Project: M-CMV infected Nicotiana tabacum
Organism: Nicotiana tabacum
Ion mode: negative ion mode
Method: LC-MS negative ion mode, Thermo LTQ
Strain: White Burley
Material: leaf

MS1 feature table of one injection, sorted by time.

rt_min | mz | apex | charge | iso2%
3.42 | 540.2 | 1.9e3 | - | -
3.42 | 266.9 | 1.3e3 | - | -
3.42 | 234.1 | 9.1e2 | - | -
3.42 | 680.5 | 8.2e2 | - | -
3.42 | 472.3 | 7.0e2 | - | -
3.43 | 315.1 | 1.3e3 | - | -
3.43 | 469.3 | 1.2e3 | - | -
3.43 | 313.6 | 9.5e2 | - | -
3.43 | 350.6 | 9.0e2 | - | -
3.43 | 819.3 | 4.1e3 | 1 | 28
3.43 | 883.4 | 2.9e3 | 1 | -
3.43 | 474.3 | 1.8e3 | - | -
3.43 | 282.5 | 1.6e3 | - | -
3.43 | 648.5 | 1.4e3 | 1 | 28
3.43 | 885.4 | 1.3e3 | - | -
3.43 | 473.0 | 8.0e2 | - | -
3.44 | 979.3 | 3.0e3 | 1 | 22
3.44 | 202.1 | 8.5e2 | - | -
3.44 | 442.1 | 6.9e2 | - | -
3.45 | 258.7 | 1.1e3 | - | -
3.45 | 849.5 | 7.6e2 | - | -
3.45 | 334.7 | 7.2e2 | - | -
3.45 | 569.4 | 7.2e2 | - | -
3.45 | 439.0 | 7.0e2 | - | -
3.46 | 243.0 | 5.5e3 | - | -
3.46 | 244.9 | 4.6e3 | - | -
3.46 | 532.5 | 2.9e3 | 1 | -
3.46 | 709.3 | 2.2e3 | - | -
3.46 | 619.2 | 1.8e3 | - | -
3.46 | 307.3 | 1.7e3 | - | -
3.46 | 921.1 | 1.1e3 | - | -
3.46 | 860.2 | 9.2e2 | - | -
3.46 | 554.5 | 8.3e2 | - | -
3.46 | 537.7 | 8.1e2 | - | -
3.46 | 86.1 | 7.9e2 | - | -
3.46 | 631.1 | 7.5e2 | - | -
3.46 | 859.2 | 7.2e2 | - | -
3.46 | 621.4 | 7.0e2 | - | -
3.47 | 488.4 | 3.5e3 | 1 | -
3.47 | 836.6 | 3.5e3 | - | -
3.47 | 814.4 | 2.8e3 | 1 | -
3.47 | 852.6 | 1.8e3 | - | -
3.47 | 250.2 | 1.7e3 | - | -
3.47 | 389.3 | 1.0e3 | - | -
3.47 | 426.3 | 9.7e2 | - | -
3.47 | 494.3 | 9.5e2 | - | -
3.47 | 905.1 | 7.5e2 | - | -
3.47 | 343.3 | 3.7e3 | 1 | -
3.47 | 249.2 | 3.6e3 | - | -
3.47 | 538.9 | 3.6e3 | - | -
3.47 | 385.1 | 3.5e3 | - | -
3.47 | 491.1 | 2.5e3 | - | -
3.47 | 220.4 | 2.0e3 | - | -
3.47 | 493.1 | 1.6e3 | - | -
3.47 | 369.2 | 1.4e3 | 1 | -
3.47 | 913.2 | 1.4e3 | - | -
3.47 | 331.1 | 1.2e3 | - | -
3.47 | 934.6 | 1.2e3 | - | -
3.47 | 555.1 | 1.2e3 | 1 | -
3.47 | 495.2 | 1.1e3 | - | -
3.47 | 843.1 | 9.8e2 | - | -
3.47 | 560.4 | 9.7e2 | - | -
3.47 | 995.4 | 7.1e2 | - | -
3.48 | 775.5 | 4.0e3 | 1 | 23
3.48 | 410.5 | 3.5e3 | - | -
3.48 | 254.5 | 3.2e3 | - | -
3.48 | 402.2 | 3.2e3 | 1 | -
3.48 | 477.2 | 2.6e3 | 1 | -
3.48 | 387.3 | 2.5e3 | 1 | -
3.48 | 954.3 | 1.6e3 | 1 | -
3.48 | 404.3 | 1.4e3 | 1 | -
3.48 | 317.4 | 1.2e3 | - | -
3.48 | 560.9 | 1.0e3 | - | -
3.48 | 513.2 | 9.8e2 | - | -
3.48 | 480.3 | 7.2e2 | - | -
3.49 | 501.3 | 3.1e3 | - | -
3.49 | 417.2 | 2.8e3 | 1 | -
3.49 | 111.1 | 2.6e3 | - | -
3.49 | 803.4 | 2.3e3 | - | -
3.49 | 252.0 | 1.5e3 | - | -
3.49 | 563.2 | 1.1e3 | - | -
3.49 | 583.0 | 7.6e2 | - | -
3.50 | 519.1 | 5.1e3 | 1 | -
3.50 | 353.2 | 4.5e3 | 1 | -
3.50 | 250.5 | 2.5e3 | - | -
3.50 | 381.3 | 1.9e3 | - | -
3.50 | 176.2 | 1.8e3 | - | -
3.50 | 607.9 | 1.6e3 | - | -
3.50 | 355.1 | 1.5e3 | - | -
3.50 | 425.1 | 1.2e3 | - | -
3.50 | 401.2 | 9.8e2 | - | -
3.51 | 517.3 | 2.1e3 | - | -
3.51 | 608.7 | 1.5e3 | - | -
3.51 | 372.4 | 9.5e2 | - | -
3.51 | 710.5 | 9.4e2 | - | -
3.51 | 366.9 | 7.9e2 | - | -
3.51 | 579.1 | 7.1e2 | - | -
3.52 | 160.2 | 1.6e3 | - | -
3.52 | 240.0 | 1.0e3 | - | -
3.52 | 444.4 | 8.8e2 | - | -
3.52 | 929.3 | 8.1e2 | - | -
3.52 | 590.2 | 7.5e2 | - | -
3.52 | 434.3 | 7.1e2 | - | -
3.52 | 549.3 | 4.2e3 | 1 | 16
3.52 | 451.3 | 1.6e3 | - | -
3.52 | 623.2 | 7.2e2 | - | -
3.53 | 684.4 | 4.0e3 | 1 | -
3.53 | 456.6 | 1.2e3 | - | -
3.53 | 625.2 | 1.1e3 | 1 | -
3.53 | 505.3 | 1.1e3 | - | -
3.53 | 295.2 | 9.8e2 | - | -
3.53 | 646.6 | 9.1e2 | - | -
3.53 | 512.4 | 7.5e2 | - | -
3.54 | 96.3 | 1.7e3 | - | -
3.54 | 853.2 | 7.7e2 | - | -
3.54 | 347.0 | 6.9e2 | - | -
3.55 | 486.4 | 2.5e3 | 1 | -
3.55 | 236.3 | 1.8e3 | - | -
3.55 | 442.4 | 1.5e3 | - | -
3.55 | 478.9 | 7.0e2 | - | -
3.56 | 299.2 | 5.4e3 | 1 | 14
3.56 | 343.2 | 4.2e3 | 1 | -
3.56 | 154.1 | 2.6e3 | - | -
3.56 | 317.8 | 1.2e3 | - | -
3.56 | 230.0 | 9.2e2 | - | -
3.56 | 268.6 | 8.4e2 | - | -
3.56 | 607.5 | 8.3e2 | - | -
3.56 | 363.2 | 7.5e2 | - | -
3.56 | 220.9 | 3.5e3 | - | -
3.57 | 421.3 | 7.3e2 | - | -
3.57 | 430.2 | 7.2e2 | - | -
3.57 | 731.4 | 7.1e2 | - | -
3.58 | 411.1 | 2.8e3 | - | -
3.58 | 454.2 | 1.4e3 | - | -
3.58 | 313.2 | 1.0e3 | - | -
3.58 | 777.4 | 9.6e2 | - | -
3.58 | 595.5 | 9.4e2 | - | -
3.58 | 680.7 | 8.5e2 | - | -
3.58 | 650.4 | 6.9e2 | - | -
3.59 | 696.4 | 2.6e3 | - | -
3.59 | 369.2 | 1.7e3 | - | -
3.59 | 435.3 | 1.6e3 | - | -
3.59 | 585.0 | 1.2e3 | - | -
3.59 | 356.5 | 8.5e2 | - | -
3.59 | 509.4 | 8.5e2 | - | -
3.59 | 716.2 | 8.3e2 | - | -
3.59 | 370.2 | 7.6e2 | - | -
3.59 | 641.0 | 7.2e2 | - | -
3.60 | 169.1 | 5.4e3 | - | -
3.60 | 519.0 | 3.7e3 | - | -
3.60 | 652.3 | 2.7e3 | 1 | -
3.60 | 573.4 | 2.3e3 | 1 | 17
3.60 | 341.2 | 2.0e3 | 1 | -
3.60 | 507.5 | 1.9e3 | 1 | -
3.60 | 286.3 | 1.8e3 | - | -
3.60 | 250.2 | 1.5e3 | - | -
3.60 | 389.0 | 1.1e3 | - | -
3.60 | 623.5 | 8.8e2 | - | -
3.60 | 372.6 | 8.7e2 | - | -
3.60 | 558.6 | 7.6e2 | - | -
3.60 | 189.1 | 2.1e3 | - | -
3.60 | 111.1 | 2.0e3 | - | -
3.60 | 522.4 | 1.6e3 | - | -
3.60 | 523.3 | 1.1e3 | - | -
3.60 | 512.4 | 9.5e2 | - | -
3.60 | 651.6 | 9.0e2 | - | -
3.60 | 686.2 | 7.5e2 | - | -
3.61 | 449.3 | 4.6e3 | 1 | -
3.61 | 299.2 | 4.2e3 | - | -
3.61 | 983.4 | 4.0e3 | - | -
3.61 | 373.2 | 1.8e3 | - | -
3.61 | 608.4 | 1.2e3 | - | -
3.61 | 301.2 | 9.9e2 | - | -
3.61 | 280.5 | 9.6e2 | - | -
3.61 | 312.3 | 9.4e2 | - | -
3.61 | 582.1 | 7.3e2 | - | -
3.61 | 287.0 | 7.1e2 | - | -
3.61 | 323.2 | 7.0e2 | - | -
3.62 | 835.4 | 3.0e3 | 1 | -
3.62 | 938.2 | 1.7e3 | 1 | -
3.62 | 469.4 | 1.3e3 | - | -
3.62 | 667.5 | 7.0e2 | - | -
3.63 | 579.2 | 1.2e3 | - | -
3.63 | 327.3 | 1.0e3 | - | -
3.63 | 566.4 | 9.7e2 | 1 | -
3.63 | 224.2 | 7.6e2 | - | -
3.63 | 985.4 | 7.2e2 | - | -
3.63 | 833.3 | 7.1e2 | - | -
3.64 | 502.1 | 2.6e3 | - | -
3.64 | 503.1 | 1.4e3 | - | -
3.64 | 790.4 | 1.2e3 | - | -
3.64 | 557.4 | 8.3e2 | - | -
3.64 | 578.6 | 8.2e2 | - | -
3.64 | 485.2 | 7.6e2 | - | -
3.64 | 610.9 | 6.9e2 | - | -
3.65 | 393.2 | 2.8e3 | - | -
3.65 | 331.3 | 2.6e3 | - | -
3.65 | 479.2 | 1.8e3 | - | -
3.65 | 520.2 | 1.3e3 | - | -
3.65 | 501.4 | 1.3e3 | - | -
